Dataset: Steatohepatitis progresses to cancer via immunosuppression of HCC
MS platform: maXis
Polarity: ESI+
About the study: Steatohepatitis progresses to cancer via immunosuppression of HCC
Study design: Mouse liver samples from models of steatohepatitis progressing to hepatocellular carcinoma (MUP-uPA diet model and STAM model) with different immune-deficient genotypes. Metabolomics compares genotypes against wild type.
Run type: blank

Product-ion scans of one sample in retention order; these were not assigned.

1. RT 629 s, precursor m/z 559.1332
{"peakList": [[109.099, 5], [140.069, 8], [146.062, 5], [181.017, 5], [203.034, 7], [209.081, 5], [223.061, 15], [224.058, 5], [225.062, 11], [226.067, 7], [260.966, 5], [283.057, 10], [297.083, 5], [298.098, 8], [299.061, 6], [320.184, 6], [349.153, 7], [355.066, 11], [355.198, 5], [356.076, 8], [357.075, 6], [371.275, 9], [372.106, 8], [373.094, 25], [375.104, 7], [390.012, 10], [390.877, 5], [432.901, 5], [471.120, 5], [496.788, 8], [508.221, 6], [526.136, 5], [533.814, 5], [556.513, 6], [557.539, 6], [559.131, 100]]}

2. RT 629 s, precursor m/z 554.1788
{"peakList": [[117.956, 7], [142.022, 7], [166.098, 8], [191.003, 9], [207.035, 20], [223.065, 16], [224.068, 6], [225.045, 38], [227.042, 9], [233.015, 6], [239.999, 7], [251.921, 11], [265.018, 8], [266.997, 11], [281.051, 14], [285.008, 19], [286.006, 6], [296.291, 7], [297.087, 13], [298.274, 8], [299.062, 49], [300.064, 12], [303.012, 7], [334.167, 8], [355.068, 55], [356.073, 13], [358.071, 9], [371.100, 100], [372.109, 23], [373.088, 16], [377.937, 7], [446.114, 8], [489.436, 7], [519.153, 7], [527.990, 18], [533.958, 7]]}

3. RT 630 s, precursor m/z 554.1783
{"peakList": [[81.066, 8], [190.022, 9], [207.033, 14], [223.066, 45], [224.065, 15], [225.042, 22], [226.047, 12], [227.040, 8], [237.842, 6], [243.072, 6], [266.999, 20], [270.119, 6], [281.052, 18], [282.050, 11], [285.012, 9], [297.083, 9], [298.275, 7], [299.067, 35], [300.063, 9], [301.058, 10], [325.079, 6], [342.021, 6], [352.861, 7], [355.070, 44], [356.068, 12], [357.072, 12], [371.097, 100], [372.110, 10], [373.104, 11], [374.084, 7], [390.747, 7], [397.196, 6], [413.314, 7], [427.313, 7], [486.869, 6], [537.989, 6]]}

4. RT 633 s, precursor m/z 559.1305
{"peakList": [[117.096, 6], [175.148, 7], [199.110, 9], [207.031, 15], [223.064, 12], [224.059, 8], [227.037, 9], [231.080, 9], [256.017, 11], [267.006, 8], [268.992, 6], [270.974, 6], [281.026, 7], [281.042, 8], [287.008, 8], [287.108, 11], [287.998, 7], [290.051, 9], [298.089, 6], [301.067, 9], [337.213, 9], [341.008, 15], [342.317, 8], [364.991, 9], [372.103, 20], [373.105, 16], [373.221, 8], [374.101, 7], [394.085, 8], [395.873, 8], [425.760, 8], [544.479, 9], [549.728, 6], [556.529, 6], [557.481, 11], [559.131, 100]]}

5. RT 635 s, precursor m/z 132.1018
{"peakList": [[86.093, 86], [87.099, 6], [106.018, 5], [111.020, 10], [115.024, 5], [115.963, 4], [123.958, 5], [132.100, 100]]}

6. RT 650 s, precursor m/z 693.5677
{"peakList": [[144.068, 2], [145.051, 2], [155.004, 4], [176.071, 2], [184.070, 7], [218.210, 2], [220.074, 2], [249.159, 2], [279.064, 2], [299.211, 2], [299.261, 6], [301.844, 3], [311.196, 2], [313.244, 2], [353.251, 2], [424.217, 2], [437.286, 2], [464.316, 4], [508.732, 2], [514.858, 3], [542.301, 2], [549.554, 2], [550.565, 2], [577.078, 2], [581.326, 2], [595.018, 2], [602.518, 2], [631.987, 2], [645.370, 2], [674.617, 2], [687.898, 2], [690.530, 3], [691.116, 2], [691.481, 2], [691.569, 2], [693.563, 100]]}

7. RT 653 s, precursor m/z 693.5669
{"peakList": [[97.101, 2], [128.953, 3], [161.130, 3], [177.090, 2], [184.070, 7], [195.067, 3], [199.186, 3], [201.054, 2], [202.988, 2], [204.086, 2], [267.098, 2], [281.009, 3], [287.261, 3], [299.256, 11], [318.942, 3], [332.288, 3], [346.338, 3], [353.271, 3], [363.299, 4], [389.349, 2], [433.367, 3], [449.258, 4], [452.820, 2], [536.174, 2], [549.537, 3], [550.596, 3], [551.867, 3], [553.504, 3], [636.362, 2], [645.246, 3], [678.321, 3], [691.061, 3], [691.215, 5], [691.403, 4], [691.560, 4], [693.561, 100]]}

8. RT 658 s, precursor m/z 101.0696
{"peakList": [[88.004, 10], [88.023, 6], [88.997, 9], [98.006, 14], [101.069, 100]]}

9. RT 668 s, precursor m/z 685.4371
{"peakList": [[111.116, 5], [126.134, 6], [142.031, 7], [159.118, 6], [175.084, 5], [184.069, 7], [195.071, 5], [205.097, 6], [245.110, 7], [246.860, 6], [268.093, 6], [270.205, 5], [275.132, 4], [313.288, 10], [327.046, 6], [329.944, 6], [330.991, 5], [344.902, 5], [360.266, 7], [391.211, 4], [424.243, 5], [532.313, 6], [548.717, 4], [566.619, 5], [584.623, 5], [591.487, 5], [597.558, 5], [612.405, 6], [643.381, 5], [645.127, 6], [648.426, 5], [659.326, 7], [672.871, 5], [674.089, 5], [679.480, 9], [685.439, 100]]}

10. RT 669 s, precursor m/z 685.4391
{"peakList": [[122.099, 3], [184.069, 3], [189.009, 3], [189.976, 3], [199.203, 3], [206.141, 4], [214.160, 3], [215.137, 3], [235.209, 3], [258.157, 4], [264.251, 3], [300.968, 5], [313.272, 5], [332.225, 3], [339.173, 3], [361.336, 3], [386.941, 2], [424.902, 3], [427.392, 3], [446.897, 4], [456.305, 4], [477.996, 5], [486.945, 3], [515.354, 3], [546.956, 4], [595.713, 3], [624.069, 3], [648.423, 3], [649.461, 5], [664.522, 4], [665.462, 3], [666.552, 3], [679.468, 3], [683.448, 3], [683.492, 4], [685.436, 100]]}

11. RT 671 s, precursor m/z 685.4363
{"peakList": [[105.112, 3], [137.060, 3], [138.051, 3], [162.052, 4], [184.074, 2], [224.170, 3], [239.230, 3], [282.282, 5], [286.997, 2], [313.277, 5], [329.728, 2], [331.286, 4], [337.169, 2], [342.920, 3], [365.171, 2], [409.279, 3], [416.251, 2], [418.787, 3], [426.387, 3], [437.232, 3], [442.074, 3], [492.478, 2], [521.480, 3], [550.511, 2], [551.396, 2], [585.896, 2], [608.399, 2], [676.426, 3], [678.505, 2], [679.467, 2], [681.451, 4], [681.887, 2], [683.235, 2], [683.903, 3], [685.435, 100]]}

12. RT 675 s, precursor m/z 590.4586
{"peakList": [[87.046, 6], [147.116, 6], [165.910, 5], [175.090, 6], [175.109, 5], [272.011, 5], [292.127, 4], [294.121, 4], [300.281, 5], [301.877, 6], [307.098, 4], [308.129, 25], [323.144, 5], [334.238, 4], [336.328, 5], [340.232, 5], [364.197, 4], [365.990, 6], [366.205, 6], [407.303, 5], [412.011, 5], [420.247, 5], [429.185, 5], [503.311, 4], [510.201, 4], [520.271, 5], [526.013, 5], [530.899, 4], [544.623, 6], [568.348, 5], [574.425, 6], [587.337, 7], [587.555, 8], [588.081, 5], [588.529, 10], [590.458, 100]]}

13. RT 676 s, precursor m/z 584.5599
{"peakList": [[97.098, 4], [121.074, 3], [128.953, 5], [140.150, 5], [142.046, 5], [225.850, 3], [269.247, 4], [284.298, 4], [293.907, 4], [299.308, 4], [309.110, 4], [310.316, 3], [321.296, 5], [322.268, 4], [332.307, 4], [344.316, 3], [369.790, 5], [406.235, 4], [414.312, 8], [420.249, 4], [443.279, 4], [462.313, 4], [481.167, 4], [518.418, 3], [518.799, 4], [524.083, 3], [534.770, 3], [545.250, 4], [545.852, 3], [548.559, 9], [567.549, 4], [581.322, 6], [581.553, 5], [582.864, 9], [582.949, 4], [584.565, 100]]}

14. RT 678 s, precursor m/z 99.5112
{"peakList": [[78.997, 29], [88.004, 41], [93.057, 20], [97.011, 100]]}

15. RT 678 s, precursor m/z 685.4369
{"peakList": [[99.079, 3], [102.012, 4], [127.950, 2], [128.952, 2], [184.070, 3], [184.886, 2], [191.104, 2], [194.060, 2], [198.996, 2], [204.085, 2], [211.019, 2], [239.240, 2], [252.272, 2], [261.086, 2], [264.270, 2], [282.279, 2], [283.265, 3], [330.887, 2], [331.287, 2], [337.194, 2], [358.092, 2], [360.949, 2], [405.205, 2], [532.927, 2], [549.491, 3], [551.328, 2], [580.951, 2], [614.745, 2], [621.964, 2], [632.425, 2], [637.032, 2], [645.387, 2], [664.461, 2], [683.410, 2], [683.553, 2], [685.438, 100]]}

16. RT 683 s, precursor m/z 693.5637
{"peakList": [[97.095, 3], [111.004, 2], [112.083, 2], [133.096, 2], [179.042, 2], [195.912, 2], [196.863, 2], [212.056, 2], [244.157, 2], [276.962, 2], [299.260, 11], [313.272, 3], [314.266, 2], [327.233, 2], [353.251, 2], [360.229, 2], [362.177, 2], [379.213, 2], [435.238, 2], [486.286, 2], [504.596, 2], [505.256, 2], [511.405, 2], [549.495, 4], [581.396, 2], [605.476, 2], [615.541, 3], [633.152, 5], [635.197, 3], [637.318, 2], [675.525, 2], [681.459, 2], [683.354, 3], [691.115, 3], [691.456, 5], [693.566, 100]]}

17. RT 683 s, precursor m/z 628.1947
{"peakList": [[149.044, 3], [167.055, 3], [191.005, 3], [207.033, 8], [223.063, 41], [224.069, 5], [225.050, 13], [226.046, 6], [267.006, 17], [268.004, 4], [268.986, 6], [281.054, 12], [285.013, 20], [286.012, 6], [287.013, 5], [297.083, 18], [299.060, 8], [300.068, 10], [301.063, 7], [355.073, 43], [356.074, 12], [357.070, 7], [359.030, 4], [360.032, 3], [371.105, 100], [372.108, 39], [373.099, 21], [429.086, 8], [430.083, 5], [445.085, 5], [445.122, 32], [446.121, 11], [447.123, 5], [625.399, 4], [626.569, 6]]}

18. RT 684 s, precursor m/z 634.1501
{"peakList": [[128.955, 5], [164.071, 6], [169.055, 5], [199.050, 5], [223.067, 7], [226.054, 10], [227.044, 7], [237.149, 6], [239.967, 4], [268.005, 8], [269.298, 5], [284.158, 6], [285.010, 6], [287.007, 5], [288.010, 9], [299.061, 12], [333.898, 5], [355.082, 6], [356.069, 9], [359.079, 8], [361.036, 5], [373.097, 8], [374.101, 10], [375.107, 4], [418.034, 5], [432.842, 8], [436.863, 8], [448.117, 5], [483.401, 5], [523.142, 5], [548.024, 5], [619.426, 5], [627.927, 6], [631.447, 8], [631.626, 5], [634.153, 100]]}

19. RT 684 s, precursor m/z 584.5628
{"peakList": [[81.066, 6], [83.084, 5], [86.058, 7], [97.101, 11], [124.090, 7], [171.175, 5], [184.074, 9], [186.879, 4], [241.256, 13], [254.279, 5], [256.269, 4], [261.217, 5], [276.829, 10], [284.295, 4], [297.292, 5], [310.315, 5], [326.305, 7], [327.312, 5], [344.311, 7], [369.795, 4], [395.900, 4], [405.893, 4], [538.408, 5], [538.527, 6], [546.786, 6], [548.544, 12], [549.181, 5], [564.909, 6], [566.551, 10], [570.412, 4], [581.262, 5], [581.383, 6], [581.548, 6], [582.323, 5], [582.426, 5], [584.563, 100]]}

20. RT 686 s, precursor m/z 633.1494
{"peakList": [[149.047, 5], [207.013, 5], [209.012, 6], [211.007, 4], [223.063, 12], [224.068, 5], [225.061, 6], [226.050, 8], [227.025, 6], [263.239, 4], [266.018, 4], [283.047, 7], [286.012, 5], [287.009, 8], [297.083, 6], [299.058, 15], [301.068, 5], [349.195, 6], [356.068, 10], [357.068, 8], [358.073, 12], [359.034, 6], [371.104, 16], [372.097, 7], [373.101, 12], [374.097, 7], [418.121, 4], [431.085, 5], [433.288, 4], [447.120, 15], [495.293, 5], [585.391, 5], [595.178, 5], [629.517, 6], [630.676, 5], [633.150, 100]]}

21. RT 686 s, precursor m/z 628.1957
{"peakList": [[168.060, 9], [173.013, 8], [207.035, 16], [209.013, 13], [213.172, 10], [223.064, 39], [225.041, 52], [232.131, 10], [241.063, 9], [241.085, 8], [264.280, 7], [265.024, 7], [267.002, 8], [281.054, 17], [285.009, 37], [297.078, 23], [299.061, 49], [301.068, 9], [355.073, 88], [356.072, 21], [357.070, 16], [359.026, 24], [368.375, 9], [371.100, 100], [372.102, 36], [373.100, 34], [373.218, 7], [408.139, 8], [421.002, 7], [445.122, 34], [446.116, 19], [485.308, 7], [587.444, 8], [594.149, 8], [625.597, 12], [626.606, 8]]}

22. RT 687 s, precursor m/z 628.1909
{"peakList": [[147.063, 10], [175.132, 11], [207.036, 14], [223.062, 61], [224.069, 15], [225.048, 29], [232.136, 10], [266.999, 17], [267.996, 12], [281.049, 22], [282.279, 9], [285.013, 23], [297.080, 30], [298.074, 9], [299.060, 36], [299.086, 17], [300.058, 17], [351.201, 9], [354.972, 10], [355.061, 27], [356.071, 39], [357.061, 15], [359.029, 14], [361.033, 20], [371.102, 100], [372.101, 23], [373.100, 14], [415.814, 10], [429.089, 11], [430.089, 11], [445.119, 25], [446.113, 15], [458.765, 10], [533.594, 10], [570.657, 10], [625.400, 16]]}

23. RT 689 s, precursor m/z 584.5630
{"peakList": [[95.083, 7], [129.103, 7], [167.145, 5], [177.122, 4], [207.103, 5], [222.024, 5], [223.094, 5], [240.017, 10], [241.134, 10], [241.253, 25], [282.280, 7], [297.291, 8], [299.276, 7], [300.290, 7], [302.970, 6], [308.291, 8], [317.982, 4], [319.262, 5], [326.304, 20], [344.311, 6], [379.217, 6], [400.177, 5], [442.728, 5], [510.485, 5], [518.543, 8], [543.266, 6], [564.538, 7], [564.584, 9], [578.100, 6], [581.533, 5], [582.323, 5], [582.361, 6], [582.536, 10], [582.581, 5], [582.896, 7], [584.560, 100]]}

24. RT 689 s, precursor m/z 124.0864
{"peakList": [[83.060, 4], [101.948, 2], [107.061, 2], [115.961, 6], [124.085, 100]]}

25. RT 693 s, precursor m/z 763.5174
{"peakList": [[101.069, 100], [102.072, 3], [184.074, 32], [201.138, 4], [208.058, 3], [248.953, 5], [295.163, 3], [297.994, 3], [299.204, 3], [340.309, 3], [345.818, 3], [358.208, 3], [464.233, 5], [464.289, 17], [465.298, 6], [591.524, 5], [619.613, 4], [631.355, 4], [727.513, 4], [760.611, 6]]}

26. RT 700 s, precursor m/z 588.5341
{"peakList": [[97.100, 9], [154.003, 4], [178.136, 4], [184.070, 3], [219.005, 4], [242.849, 3], [278.272, 4], [292.293, 4], [298.275, 7], [305.104, 5], [308.132, 5], [310.316, 4], [332.262, 3], [338.330, 4], [350.184, 5], [352.795, 3], [367.087, 6], [382.987, 4], [406.244, 3], [423.298, 4], [434.275, 5], [435.309, 5], [466.711, 5], [541.547, 3], [548.609, 3], [561.020, 4], [572.412, 3], [576.441, 3], [578.917, 4], [584.539, 4], [585.417, 7], [585.558, 4], [585.868, 3], [586.343, 3], [586.484, 3], [588.534, 100]]}

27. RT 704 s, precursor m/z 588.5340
{"peakList": [[109.091, 5], [138.981, 4], [178.075, 5], [184.072, 4], [184.885, 3], [219.092, 6], [226.957, 4], [264.272, 7], [280.264, 4], [283.286, 6], [298.265, 7], [322.143, 5], [322.209, 8], [350.172, 6], [377.230, 5], [392.215, 4], [414.311, 6], [416.779, 4], [442.761, 4], [445.402, 4], [464.136, 5], [467.239, 7], [505.427, 4], [523.506, 4], [542.654, 7], [547.672, 6], [574.552, 4], [575.433, 5], [580.790, 6], [584.320, 5], [585.189, 4], [585.575, 6], [586.271, 5], [586.550, 4], [586.597, 4], [588.528, 100]]}

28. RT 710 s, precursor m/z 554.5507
{"peakList": [[95.084, 8], [162.909, 6], [169.092, 7], [186.898, 7], [187.114, 9], [188.985, 7], [225.060, 17], [226.261, 6], [228.941, 6], [234.988, 6], [237.058, 10], [254.290, 18], [265.276, 8], [270.277, 11], [282.284, 46], [282.810, 7], [283.271, 8], [293.145, 7], [296.296, 9], [300.291, 34], [301.300, 6], [310.321, 24], [314.300, 6], [315.313, 14], [367.327, 9], [371.091, 9], [372.234, 10], [423.838, 13], [477.421, 7], [501.169, 8], [517.774, 6], [527.979, 8], [531.699, 11], [551.378, 7], [551.613, 7], [554.551, 100]]}

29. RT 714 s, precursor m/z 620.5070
{"peakList": [[132.054, 4], [188.108, 8], [199.948, 4], [203.120, 4], [217.155, 4], [255.094, 4], [261.122, 4], [280.130, 5], [282.278, 4], [284.281, 5], [300.296, 8], [308.138, 3], [308.851, 4], [334.235, 4], [336.252, 3], [345.238, 3], [349.696, 5], [378.271, 4], [421.200, 3], [431.058, 4], [464.709, 4], [535.474, 3], [575.513, 3], [576.440, 8], [600.474, 7], [603.556, 4], [604.469, 56], [605.426, 5], [605.476, 38], [606.478, 8], [609.056, 4], [617.314, 5], [617.401, 6], [617.592, 3], [618.480, 18], [620.502, 100]]}

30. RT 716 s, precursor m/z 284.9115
{"peakList": [[82.944, 9], [107.968, 7], [126.969, 9], [175.041, 13], [192.871, 12], [193.878, 14], [194.865, 12], [197.214, 5], [210.882, 16], [211.891, 7], [212.886, 8], [217.885, 6], [222.864, 7], [226.169, 8], [228.149, 7], [228.894, 13], [230.866, 25], [233.900, 6], [235.900, 7], [237.070, 10], [240.871, 8], [243.884, 16], [253.899, 12], [258.898, 9], [259.900, 11], [261.896, 100], [262.893, 10], [263.891, 27], [279.906, 55], [280.890, 11], [281.904, 34], [283.158, 10], [283.188, 19], [283.239, 16]]}

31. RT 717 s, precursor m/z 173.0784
{"peakList": [[130.065, 8], [130.128, 9], [132.100, 7], [146.065, 7], [169.951, 6], [173.079, 100]]}

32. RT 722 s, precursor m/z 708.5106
{"peakList": [[90.053, 15], [126.053, 11], [167.069, 12], [170.026, 12], [175.131, 11], [184.075, 57], [185.065, 14], [185.893, 18], [195.064, 11], [204.089, 13], [231.057, 11], [267.055, 11], [282.281, 11], [285.814, 26], [319.216, 14], [326.144, 14], [350.733, 14], [422.296, 13], [439.204, 21], [495.266, 18], [496.270, 19], [549.256, 11], [551.330, 31], [552.324, 14], [607.402, 45], [608.400, 19], [632.021, 14], [663.456, 39], [664.450, 12], [695.362, 14], [705.453, 12], [706.152, 41], [706.483, 100], [706.584, 14], [706.820, 46], [708.511, 96]]}

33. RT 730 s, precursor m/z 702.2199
{"peakList": [[102.851, 15], [115.074, 14], [184.074, 48], [186.080, 30], [207.036, 23], [223.063, 91], [225.042, 36], [247.832, 14], [267.182, 14], [279.000, 16], [281.051, 30], [285.007, 21], [286.847, 14], [297.086, 38], [299.063, 48], [300.060, 22], [355.068, 100], [356.069, 24], [359.033, 25], [371.099, 61], [373.102, 14], [389.346, 16], [409.274, 17], [429.093, 31], [430.101, 21], [438.293, 18], [445.128, 72], [446.125, 15], [447.114, 22], [519.144, 21], [663.442, 19], [679.465, 21], [698.955, 19], [699.522, 14], [700.638, 16], [702.213, 20]]}

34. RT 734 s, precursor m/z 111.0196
{"peakList": [[78.998, 18], [88.003, 44], [93.000, 8], [97.008, 100], [98.005, 25], [100.013, 62], [106.011, 24], [109.021, 33], [111.018, 8]]}

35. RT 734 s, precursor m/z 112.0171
{"peakList": [[78.998, 18], [83.994, 17], [88.003, 65], [89.000, 22], [97.011, 72], [98.006, 100], [99.001, 12], [100.012, 75], [101.010, 20], [106.013, 31], [107.009, 23], [109.018, 16], [112.018, 14]]}

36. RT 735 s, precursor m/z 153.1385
{"peakList": [[110.075, 10], [112.113, 8], [117.958, 7], [126.110, 10], [153.140, 100]]}

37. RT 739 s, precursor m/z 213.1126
{"peakList": [[98.983, 82], [130.084, 70], [133.936, 100], [151.937, 73], [171.073, 88], [189.020, 73], [195.137, 73], [198.105, 76]]}

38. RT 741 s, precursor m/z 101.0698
{"peakList": [[88.998, 2], [98.005, 6], [101.069, 100]]}

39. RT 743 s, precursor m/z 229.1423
{"peakList": [[145.953, 7], [150.066, 7], [163.003, 8], [171.104, 5], [184.889, 13], [186.979, 11], [203.882, 7], [204.992, 6], [210.182, 10], [217.142, 6], [229.141, 100]]}

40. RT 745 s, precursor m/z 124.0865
{"peakList": [[115.961, 2], [124.086, 100]]}
